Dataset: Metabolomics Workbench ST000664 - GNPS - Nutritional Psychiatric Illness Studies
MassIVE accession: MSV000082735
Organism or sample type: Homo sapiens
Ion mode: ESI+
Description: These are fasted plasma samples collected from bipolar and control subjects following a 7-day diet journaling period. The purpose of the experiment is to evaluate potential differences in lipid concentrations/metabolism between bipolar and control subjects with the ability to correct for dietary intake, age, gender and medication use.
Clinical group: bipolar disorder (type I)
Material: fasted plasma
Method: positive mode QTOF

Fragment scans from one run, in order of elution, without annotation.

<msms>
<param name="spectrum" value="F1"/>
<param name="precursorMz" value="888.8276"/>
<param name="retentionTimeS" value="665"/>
<peak_mz>579.526 587.536 589.544 591.567 601.517 603.530 607.560 615.568 617.584 871.810</peak_mz>
<i>0.094 0.048 1.000 0.632 0.220 0.141 0.086 0.127 0.056 0.191</i>
</msms>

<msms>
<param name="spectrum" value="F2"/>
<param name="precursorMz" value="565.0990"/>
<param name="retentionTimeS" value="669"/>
<peak_mz>195.036 310.997 329.008 371.055</peak_mz>
<i>0.227 0.044 0.126 1.000</i>
</msms>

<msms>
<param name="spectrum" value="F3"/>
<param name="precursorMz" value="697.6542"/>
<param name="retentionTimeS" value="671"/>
<peak_mz>59.064 60.053 329.247 369.355 370.363 580.542 582.527 582.563 637.453 680.499 697.654</peak_mz>
<i>0.401 0.028 0.130 0.131 0.017 0.175 0.296 0.293 0.046 0.119 1.000</i>
</msms>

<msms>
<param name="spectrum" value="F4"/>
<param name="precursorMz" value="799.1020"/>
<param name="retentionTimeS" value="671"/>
<peak_mz>217.018 411.047 587.069 605.075 799.101</peak_mz>
<i>0.597 1.000 0.042 0.314 0.182</i>
</msms>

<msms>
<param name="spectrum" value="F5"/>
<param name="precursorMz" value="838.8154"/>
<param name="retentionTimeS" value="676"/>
<peak_mz>537.508 537.542 551.504 565.553 579.527 593.591 761.496 773.526 773.561 821.784</peak_mz>
<i>0.148 0.050 0.216 1.000 0.110 0.060 0.046 0.042 0.045 0.090</i>
</msms>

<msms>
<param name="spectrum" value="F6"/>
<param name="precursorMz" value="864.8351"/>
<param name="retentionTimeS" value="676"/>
<peak_mz>563.539 565.551 577.518 591.569 605.551 619.606 847.814 864.827</peak_mz>
<i>0.185 0.882 0.219 1.000 0.048 0.043 0.124 0.752</i>
</msms>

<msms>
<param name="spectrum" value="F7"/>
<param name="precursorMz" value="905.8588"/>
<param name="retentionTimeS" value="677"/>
<peak_mz>59.065 577.504 578.514 578.535 603.540 604.530 605.547 606.551 607.544 625.531 632.557 888.788 888.900</peak_mz>
<i>0.092 0.040 0.050 0.078 0.244 0.521 0.481 1.000 0.041 0.055 0.156 0.067 0.078</i>
</msms>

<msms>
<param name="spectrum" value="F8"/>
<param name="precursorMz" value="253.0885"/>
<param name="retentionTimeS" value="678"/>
<peak_mz>59.063 116.969 134.978 195.036 253.089</peak_mz>
<i>0.406 0.731 0.064 1.000 0.108</i>
</msms>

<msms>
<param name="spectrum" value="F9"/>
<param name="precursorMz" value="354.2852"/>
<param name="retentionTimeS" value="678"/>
<peak_mz>59.051 87.046 100.108 101.098 103.076 119.070 148.889 163.132 175.134 180.984 195.037 233.988 273.251 319.266 337.210 337.253 337.272 354.283</peak_mz>
<i>0.080 0.064 0.024 0.045 0.468 0.044 0.021 0.068 0.295 0.028 0.022 0.043 0.026 0.047 0.019 0.026 0.029 1.000</i>
</msms>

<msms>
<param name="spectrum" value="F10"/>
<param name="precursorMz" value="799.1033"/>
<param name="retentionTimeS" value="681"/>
<peak_mz>217.019 411.047 587.062 605.074 799.104</peak_mz>
<i>0.645 1.000 0.042 0.327 0.151</i>
</msms>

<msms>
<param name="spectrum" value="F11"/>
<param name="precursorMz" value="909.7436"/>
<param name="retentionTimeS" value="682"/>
<peak_mz>607.564 608.567</peak_mz>
<i>0.647 1.000</i>
</msms>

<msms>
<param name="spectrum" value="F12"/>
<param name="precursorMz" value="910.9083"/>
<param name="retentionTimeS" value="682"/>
<peak_mz>607.564 608.568 609.571</peak_mz>
<i>0.289 0.923 1.000</i>
</msms>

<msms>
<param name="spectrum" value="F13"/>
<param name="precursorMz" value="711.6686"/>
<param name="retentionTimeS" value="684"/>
<peak_mz>59.064 195.031 369.356 370.343 411.329 411.349 452.378 454.387 517.434 522.487 596.525 607.862 651.332 651.469 651.995 676.613 693.577 693.646 693.683 694.450 694.642 711.667</peak_mz>
<i>0.271 0.023 0.036 0.021 0.012 0.015 0.016 0.016 0.011 0.014 0.012 0.012 0.034 0.037 0.012 0.014 0.019 0.019 0.016 0.045 0.013 1.000</i>
</msms>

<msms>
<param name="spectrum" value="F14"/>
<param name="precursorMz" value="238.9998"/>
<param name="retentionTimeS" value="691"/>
<peak_mz>59.054 77.040 80.949 88.940 105.035 105.052 114.956 115.954 116.968 117.972 118.974 134.981 135.982 152.889 152.990 160.989 163.075 180.984 195.032 196.038 197.042 221.156 222.160 239.001</peak_mz>
<i>0.033 0.069 0.053 0.079 0.232 0.032 0.028 0.031 0.615 0.204 0.047 0.033 0.028 0.048 0.054 0.027 0.367 0.090 0.089 0.240 0.572 0.057 0.117 1.000</i>
</msms>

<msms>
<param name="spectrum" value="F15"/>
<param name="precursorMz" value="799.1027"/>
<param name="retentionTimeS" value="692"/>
<peak_mz>217.018 411.047 587.062 605.071 799.103</peak_mz>
<i>0.587 1.000 0.045 0.359 0.173</i>
</msms>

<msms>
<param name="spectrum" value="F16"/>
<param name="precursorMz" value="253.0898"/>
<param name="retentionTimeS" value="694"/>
<peak_mz>59.063 116.969 134.979 195.036 253.088</peak_mz>
<i>0.424 0.734 0.062 1.000 0.131</i>
</msms>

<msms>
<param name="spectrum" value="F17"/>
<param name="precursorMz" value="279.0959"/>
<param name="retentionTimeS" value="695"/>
<peak_mz>98.976 149.023 158.012 158.996 159.033 173.050 177.008 177.045 201.046 205.084 219.055 219.089 279.093</peak_mz>
<i>0.912 0.452 0.061 0.466 0.405 0.046 0.044 0.046 0.518 0.041 0.171 0.083 1.000</i>
</msms>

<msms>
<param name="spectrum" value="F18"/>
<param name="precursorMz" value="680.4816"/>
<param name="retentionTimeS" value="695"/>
<peak_mz>439.204 495.263 551.326 607.387 663.448 680.479</peak_mz>
<i>0.045 0.189 0.200 0.296 1.000 0.107</i>
</msms>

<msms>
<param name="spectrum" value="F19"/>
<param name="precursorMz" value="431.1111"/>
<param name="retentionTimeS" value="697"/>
<peak_mz>116.968 195.036 237.083 431.109</peak_mz>
<i>0.178 0.724 1.000 0.095</i>
</msms>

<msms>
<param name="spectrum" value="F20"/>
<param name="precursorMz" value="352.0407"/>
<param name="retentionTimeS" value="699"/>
<peak_mz>59.062 116.971 146.874 148.890 195.040 232.985 237.079 241.133 245.241 250.993 253.079 270.310 292.016 293.000 335.222 352.044</peak_mz>
<i>0.046 0.086 0.203 0.412 0.102 1.000 0.041 0.041 0.062 0.073 0.042 0.087 0.158 0.917 0.048 0.087</i>
</msms>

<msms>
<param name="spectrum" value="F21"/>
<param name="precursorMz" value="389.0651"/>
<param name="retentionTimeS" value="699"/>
<peak_mz>116.969 134.979 195.036 371.054 389.065</peak_mz>
<i>0.282 0.047 1.000 0.210 0.072</i>
</msms>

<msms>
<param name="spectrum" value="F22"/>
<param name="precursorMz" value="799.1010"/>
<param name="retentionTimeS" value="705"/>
<peak_mz>217.018 411.047 587.060 605.073 799.102</peak_mz>
<i>0.622 1.000 0.041 0.333 0.185</i>
</msms>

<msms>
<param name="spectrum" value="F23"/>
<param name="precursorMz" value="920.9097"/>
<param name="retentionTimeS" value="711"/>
<peak_mz>369.353 577.518 619.601 621.617 647.631 649.643 675.661 903.871</peak_mz>
<i>0.056 0.169 0.095 0.779 1.000 0.055 0.066 0.166</i>
</msms>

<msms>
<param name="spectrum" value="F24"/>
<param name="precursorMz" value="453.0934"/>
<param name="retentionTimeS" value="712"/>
<peak_mz>217.018 259.065 453.093</peak_mz>
<i>0.310 1.000 0.281</i>
</msms>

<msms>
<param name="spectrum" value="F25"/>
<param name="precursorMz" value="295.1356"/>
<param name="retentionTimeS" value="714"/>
<peak_mz>116.969 134.979 195.037 196.039 237.084</peak_mz>
<i>0.575 0.070 1.000 0.041 0.966</i>
</msms>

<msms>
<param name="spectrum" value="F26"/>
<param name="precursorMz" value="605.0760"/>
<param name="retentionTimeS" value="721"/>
<peak_mz>217.018 411.043 605.071</peak_mz>
<i>1.000 0.952 0.110</i>
</msms>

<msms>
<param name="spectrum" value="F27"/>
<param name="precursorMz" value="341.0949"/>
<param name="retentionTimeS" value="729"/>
<peak_mz>152.062 171.055 217.019 259.065</peak_mz>
<i>0.042 0.081 0.079 1.000</i>
</msms>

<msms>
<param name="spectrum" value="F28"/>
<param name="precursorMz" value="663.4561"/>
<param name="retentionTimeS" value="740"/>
<peak_mz>195.038 217.019 383.137 439.202 469.322 495.264 551.328 607.388 663.452</peak_mz>
<i>0.018 0.017 0.024 0.073 0.016 0.280 0.246 0.260 1.000</i>
</msms>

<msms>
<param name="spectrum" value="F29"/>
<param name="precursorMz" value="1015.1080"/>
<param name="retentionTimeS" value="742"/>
<peak_mz>238.999 393.037 433.030 609.043 627.050 803.069 821.088 997.066 997.115 1015.096</peak_mz>
<i>0.177 0.714 0.495 1.000 0.400 0.961 0.360 0.101 0.153 0.182</i>
</msms>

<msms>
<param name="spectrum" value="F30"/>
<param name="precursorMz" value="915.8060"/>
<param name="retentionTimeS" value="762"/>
<peak_mz>59.063 195.036 721.473 721.513 721.565 830.561 833.648 855.637 855.829 915.809</peak_mz>
<i>0.043 0.009 0.085 0.025 0.025 0.016 0.007 0.007 0.009 1.000</i>
</msms>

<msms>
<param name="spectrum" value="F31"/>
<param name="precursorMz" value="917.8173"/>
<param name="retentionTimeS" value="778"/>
<peak_mz>59.063 612.891 612.904 613.892 723.623 822.455 822.494 832.589 835.653 852.518 882.569 917.823</peak_mz>
<i>0.044 0.011 0.006 0.009 0.007 0.029 0.007 0.037 0.036 0.015 0.017 1.000</i>
</msms>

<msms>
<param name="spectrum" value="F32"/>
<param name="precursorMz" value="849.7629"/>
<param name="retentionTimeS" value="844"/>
<peak_mz>59.064 195.034 549.487 550.491 551.497 552.508 564.499 575.498 576.509 577.519 578.529 603.516 604.538 724.371 745.483 784.438 790.593 814.698 832.757 849.769</peak_mz>
<i>0.018 0.008 0.057 0.103 0.029 0.049 0.007 0.075 0.138 0.045 0.075 0.009 0.025 0.006 0.006 0.008 0.014 0.008 0.013 1.000</i>
</msms>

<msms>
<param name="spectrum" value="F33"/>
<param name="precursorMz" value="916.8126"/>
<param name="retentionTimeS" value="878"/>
<peak_mz>59.063 195.034 253.088 316.903 612.883 617.500 617.524 722.488 722.514 812.932 821.455 821.493 834.588 851.518 856.870 863.559 881.560 899.762 916.810</peak_mz>
<i>0.038 0.013 0.009 0.013 0.010 0.005 0.030 0.041 0.014 0.009 0.044 0.006 0.006 0.026 0.031 0.006 0.025 0.009 1.000</i>
</msms>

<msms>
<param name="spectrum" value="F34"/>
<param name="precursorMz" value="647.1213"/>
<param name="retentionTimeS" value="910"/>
<peak_mz>217.018 259.065 411.046 453.092 647.114</peak_mz>
<i>0.488 0.885 0.167 1.000 0.084</i>
</msms>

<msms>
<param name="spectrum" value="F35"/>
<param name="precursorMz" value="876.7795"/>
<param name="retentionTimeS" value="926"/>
<peak_mz>577.517 579.530 603.534</peak_mz>
<i>1.000 0.057 0.634</i>
</msms>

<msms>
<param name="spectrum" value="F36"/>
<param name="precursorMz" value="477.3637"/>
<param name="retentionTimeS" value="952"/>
<peak_mz>59.063 195.036 217.016 223.025 254.896 259.068 261.028 263.018 263.099 269.034 283.111 283.224 298.891 314.986 345.096 356.914 356.970 357.003 372.936 372.980 416.932 416.970 416.989 417.052 417.215 442.324 460.247 460.284</peak_mz>
<i>0.685 0.471 0.319 0.162 0.102 0.116 0.091 0.065 0.117 0.158 0.068 0.216 0.125 0.427 0.335 0.152 0.068 0.258 0.070 0.248 0.066 0.246 0.164 1.000 0.066 0.068 0.086 0.293</i>
</msms>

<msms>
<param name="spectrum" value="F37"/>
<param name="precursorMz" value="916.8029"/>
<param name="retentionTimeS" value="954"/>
<peak_mz>59.063 253.088 309.273 617.496 722.461 722.486 722.525 749.479 752.858 812.873 821.442 821.491 839.484 839.537 851.537 856.825 881.537 881.751 916.809</peak_mz>
<i>0.050 0.008 0.006 0.012 0.010 0.033 0.022 0.019 0.013 0.007 0.014 0.007 0.014 0.007 0.041 0.026 0.025 0.011 1.000</i>
</msms>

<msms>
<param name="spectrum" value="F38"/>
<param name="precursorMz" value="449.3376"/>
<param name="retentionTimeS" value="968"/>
<peak_mz>59.063 116.969 195.037 196.040 197.040 232.986 238.999 254.091 254.992 255.091 255.111 255.187 272.975 293.004 329.010 344.997 345.021 361.033 387.088 389.018 389.049 391.085 404.979 405.033 432.314 449.339</peak_mz>
<i>0.695 0.037 0.189 0.039 0.033 0.050 0.038 0.040 0.029 0.042 0.059 0.035 0.045 0.034 0.041 0.086 0.044 0.062 0.046 0.041 0.041 0.030 0.028 0.030 0.039 1.000</i>
</msms>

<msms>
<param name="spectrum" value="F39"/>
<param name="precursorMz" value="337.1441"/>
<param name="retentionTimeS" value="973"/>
<peak_mz>59.063 98.977 116.969 126.093 174.921 195.035 196.041 201.046 216.950 217.015 217.939 232.972 232.991 237.087 238.089 254.975 256.972 258.943 276.967 276.997 277.028 277.111 279.093 295.031 320.162 337.142</peak_mz>
<i>0.280 0.043 0.063 0.043 0.046 0.134 0.062 0.250 0.166 0.056 0.045 0.114 0.060 0.045 0.137 0.047 0.098 0.049 0.074 0.043 0.183 0.047 1.000 0.045 0.041 0.231</i>
</msms>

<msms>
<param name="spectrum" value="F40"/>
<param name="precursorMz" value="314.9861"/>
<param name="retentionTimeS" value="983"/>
<peak_mz>59.065 98.981 105.028 134.887 134.991 149.067 150.972 159.033 194.965 195.007 227.023 232.987 232.996 242.183 254.978 255.017 255.053 256.962 256.991 274.970 280.181 280.233 284.964 297.016 297.227 298.257 298.276 314.989</peak_mz>
<i>0.149 0.113 0.068 0.099 0.088 0.058 0.075 0.122 0.161 0.086 0.231 0.072 0.130 0.059 0.218 0.158 0.060 0.374 0.076 0.180 0.118 0.055 0.183 0.114 0.114 0.114 0.142 1.000</i>
</msms>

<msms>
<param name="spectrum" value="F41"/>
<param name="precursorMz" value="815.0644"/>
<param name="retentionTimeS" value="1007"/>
<peak_mz>232.986 324.908 427.011 445.021 603.029 621.039 797.056 815.068</peak_mz>
<i>0.044 0.058 0.610 0.064 1.000 0.890 0.659 0.520</i>
</msms>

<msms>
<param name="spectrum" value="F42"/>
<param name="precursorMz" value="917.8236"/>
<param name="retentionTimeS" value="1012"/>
<peak_mz>59.063 195.043 613.894 723.611 813.899 822.466 822.499 917.823</peak_mz>
<i>0.055 0.008 0.010 0.018 0.007 0.011 0.007 1.000</i>
</msms>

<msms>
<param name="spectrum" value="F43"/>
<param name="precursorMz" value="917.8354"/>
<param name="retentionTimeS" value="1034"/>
<peak_mz>59.063 681.576 723.604 723.638 822.484 857.871 858.028 882.577 900.559</peak_mz>
<i>1.000 0.126 0.195 0.261 0.278 0.177 0.106 0.144 0.145</i>
</msms>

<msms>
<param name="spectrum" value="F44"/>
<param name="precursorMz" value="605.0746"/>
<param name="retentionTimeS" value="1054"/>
<peak_mz>217.017 411.046 605.073</peak_mz>
<i>1.000 0.718 0.116</i>
</msms>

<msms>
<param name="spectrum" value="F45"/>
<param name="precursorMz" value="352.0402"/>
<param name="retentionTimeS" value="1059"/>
<peak_mz>146.873 148.889 232.921 232.983 250.993 292.018 293.004 311.016 352.042</peak_mz>
<i>0.220 0.259 0.062 1.000 0.161 0.121 0.678 0.121 0.149</i>
</msms>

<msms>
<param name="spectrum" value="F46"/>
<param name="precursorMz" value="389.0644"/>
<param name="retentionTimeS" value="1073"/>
<peak_mz>116.969 134.979 195.037 371.054 389.065</peak_mz>
<i>0.303 0.044 1.000 0.210 0.069</i>
</msms>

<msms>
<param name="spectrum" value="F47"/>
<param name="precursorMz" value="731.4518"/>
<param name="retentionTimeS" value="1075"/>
<peak_mz>89.062 102.066 133.085 155.097 175.098 177.114 184.076 217.030 546.311 551.370 579.539 616.167 625.663 671.094 710.770 722.939 722.962 722.975 729.095 729.153 731.458</peak_mz>
<i>0.053 0.008 0.065 0.008 0.005 0.039 0.023 0.009 0.019 0.010 0.020 0.010 0.021 0.011 0.011 0.126 0.056 0.017 0.034 0.017 1.000</i>
</msms>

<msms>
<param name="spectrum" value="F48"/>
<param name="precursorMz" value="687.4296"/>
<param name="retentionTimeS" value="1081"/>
<peak_mz>89.063 131.071 133.085 155.102 177.112 221.144 243.156 265.169 355.081 356.076 358.063 397.245 431.079 432.075 432.101 563.864 583.162 678.931 679.431 687.427</peak_mz>
<i>0.034 0.025 0.092 0.011 0.053 0.052 0.010 0.014 0.021 0.008 0.008 0.009 0.014 0.009 0.018 0.021 0.011 0.200 0.029 1.000</i>
</msms>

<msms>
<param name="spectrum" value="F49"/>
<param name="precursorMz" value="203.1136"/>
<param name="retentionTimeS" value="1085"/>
<peak_mz>82.999 95.061 101.009 101.971 102.009 111.004 119.018 125.028 125.046 125.069 143.018 143.056 161.028 161.066 167.078 173.106 186.121</peak_mz>
<i>0.964 0.059 1.000 0.059 0.044 0.192 0.103 0.043 0.041 0.043 0.251 0.827 0.040 0.211 0.063 0.051 0.050</i>
</msms>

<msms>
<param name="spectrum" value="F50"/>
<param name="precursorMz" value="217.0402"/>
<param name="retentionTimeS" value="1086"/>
<peak_mz>54.988 71.954 97.993 98.975 114.916 157.016 158.012 217.043</peak_mz>
<i>0.059 0.043 0.041 1.000 0.100 0.228 0.400 0.061</i>
</msms>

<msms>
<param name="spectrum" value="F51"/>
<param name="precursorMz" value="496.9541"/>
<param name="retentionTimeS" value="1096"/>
<peak_mz>174.937 216.943 256.968 272.899 272.913 314.908 316.888 316.987 332.928 334.902 338.965 350.943 374.930 374.957 374.988 375.930 376.931 376.981 377.007 392.938 414.957 414.983 418.898 436.976 437.061 437.085 454.980 496.961</peak_mz>
<i>0.046 0.100 0.571 0.047 0.053 0.041 0.061 0.092 1.000 0.063 0.396 0.101 0.140 0.083 0.219 0.043 0.425 0.050 0.129 0.107 0.070 0.070 0.081 0.136 0.054 0.136 0.042 0.485</i>
</msms>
